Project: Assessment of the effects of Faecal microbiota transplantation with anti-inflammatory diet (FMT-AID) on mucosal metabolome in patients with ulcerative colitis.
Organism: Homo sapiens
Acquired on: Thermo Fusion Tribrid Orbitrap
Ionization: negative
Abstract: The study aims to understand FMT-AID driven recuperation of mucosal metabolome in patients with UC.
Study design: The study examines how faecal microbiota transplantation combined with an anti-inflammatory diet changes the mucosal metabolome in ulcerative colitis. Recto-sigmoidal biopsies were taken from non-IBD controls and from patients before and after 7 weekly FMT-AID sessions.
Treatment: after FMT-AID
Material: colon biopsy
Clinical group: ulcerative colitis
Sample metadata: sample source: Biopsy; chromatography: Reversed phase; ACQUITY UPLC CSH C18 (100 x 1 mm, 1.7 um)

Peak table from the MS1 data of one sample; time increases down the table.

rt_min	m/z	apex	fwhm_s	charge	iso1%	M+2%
0.88	177.0405	1.4e5	24	-	-	-
0.88	699.1165	1.4e5	9	-	-	-
0.88	568.1290	1.2e5	12	-	-	-
0.88	451.0497	1.1e5	14	-	-	-
0.88	98.9737	1.0e5	21	-	-	-
0.88	245.0070	8.0e4	7	-	-	-
0.88	383.0470	7.8e4	12	-	-	-
0.88	194.9413	7.0e4	12	-	-	-
0.88	261.0019	6.3e4	10	-	-	-
0.88	413.0332	6.0e4	12	-	-	-
0.88	187.0014	6.0e4	7	-	-	-
0.88	418.1124	5.8e4	9	-	-	-
0.88	346.0727	5.8e4	14	-	-	-
0.88	500.1262	5.2e4	10	-	-	-
0.88	364.0475	4.9e4	7	-	-	-
0.88	585.1444	4.8e4	7	-	-	-
0.88	194.9424	4.3e4	12	-	-	-
0.88	518.1367	3.6e4	10	-	-	-
0.88	82.9788	3.3e4	25	-	-	-
0.88	353.0536	3.0e4	10	-	-	-
0.88	223.0460	2.6e4	9	-	-	-
0.88	161.0091	2.4e4	10	-	-	-
0.88	303.0125	2.3e4	7	-	-	-
0.88	468.9923	2.0e4	9	-	-	-
0.91	504.0528	1.7e5	12	-	-	-
0.91	398.0260	1.5e5	19	-	-	-
0.91	115.9206	1.3e5	14	-	-	-
0.91	469.0603	1.2e5	16	-	-	-
0.91	371.0152	1.2e5	19	-	-	-
0.91	326.9890	1.1e5	16	-	-	-
0.91	161.0626	1.0e5	16	-	-	-
0.91	390.0810	8.7e4	17	-	-	-
0.91	294.9278	8.0e4	12	-	-	-
0.91	137.8917	7.0e4	16	-	-	-
0.91	386.9738	6.8e4	12	-	-	-
0.91	306.9393	6.3e4	17	-	-	-
0.91	374.9056	6.3e4	12	-	-	-
0.91	552.9536	6.1e4	10	-	-	-
0.91	275.0176	5.3e4	10	-	-	-
0.91	170.9969	5.2e4	28	-	-	-
0.91	268.9835	4.8e4	16	-	-	-
0.91	343.0202	4.8e4	17	-	-	-
0.91	602.0301	4.7e4	9	-	-	-
0.91	197.8950	4.5e4	14	-	-	-
0.91	510.8593	4.3e4	10	-	-	-
0.91	158.9253	4.1e4	14	-	-	-
0.91	178.9402	4.0e4	16	-	-	-
0.91	426.0576	3.6e4	9	-	-	-
0.91	181.9001	3.5e4	11	-	-	-
0.91	154.9751	3.5e4	62	-	-	-
0.91	132.9234	3.5e4	12	-	-	-
0.91	331.0340	3.1e4	7	-	-	-
0.91	484.9872	3.1e4	12	-	-	-
0.91	207.0682	3.1e4	14	-	-	-
0.91	250.9728	2.6e4	26	-	-	-
0.91	488.8775	2.6e4	7	-	-	-
0.91	351.0271	2.4e4	7	-	-	-
0.91	408.0804	2.4e4	7	-	-	-
0.91	617.0300	2.2e4	11	-	-	-
0.91	278.9329	2.1e4	11	-	-	-
0.91	560.0791	2.1e4	12	-	-	-
0.91	533.0682	2.0e4	7	-	-	-
0.91	424.9661	2.0e4	11	-	-	-
0.91	333.8953	1.9e4	12	-	-	-
0.91	431.0361	1.8e4	10	-	-	-
0.91	142.9303	1.6e4	11	-	-	-
0.93	100.9335	1.4e5	14	-	-	-
0.93	144.9234	1.2e5	14	-	-	-
0.93	152.0023	1.1e5	42	-	-	-
0.93	288.9875	8.2e4	10	-	-	-
0.93	124.9913	7.5e4	16	-	-	-
0.93	244.9389	7.1e4	10	-	-	-
0.93	96.9713	6.9e4	14	-	-	-
0.93	259.0143	6.4e4	21	-	-	-
0.93	110.9756	6.2e4	14	-	-	-
0.93	190.9517	5.5e4	19	-	-	-
0.93	80.9827	4.5e4	24	-	-	-
0.93	180.9558	3.8e4	17	-	-	-
0.93	496.8634	3.4e4	12	-	-	-
0.93	356.9895	3.2e4	17	-	-	-
0.93	436.9660	2.7e4	12	-	-	-
0.93	220.9892	2.3e4	7	-	-	-
0.93	313.0096	2.0e4	12	-	-	-
0.93	243.0183	1.4e4	9	-	-	-
0.96	192.9674	9.4e4	23	-	-	-
0.96	236.9841	8.5e4	16	-	-	-
0.96	304.0341	7.1e4	7	-	-	-
0.96	438.9816	6.0e4	17	-	-	-
0.96	96.9677	5.7e4	10	-	-	-
0.96	381.8118	5.4e4	14	-	-	-
0.96	290.0884	4.9e4	18	-	-	-
0.96	574.9357	4.8e4	14	-	-	-
0.96	178.9422	4.6e4	7	-	-	-
0.96	321.8087	3.1e4	19	-	-	-
0.96	301.0525	2.7e4	28	-	-	-
0.96	330.8705	2.4e4	14	-	-	-
0.96	494.8647	2.4e4	9	-	-	-
0.96	237.0617	2.3e4	11	-	-	-
0.96	134.9503	2.1e4	14	-	-	-
0.96	141.0028	2.0e4	35	-	-	-
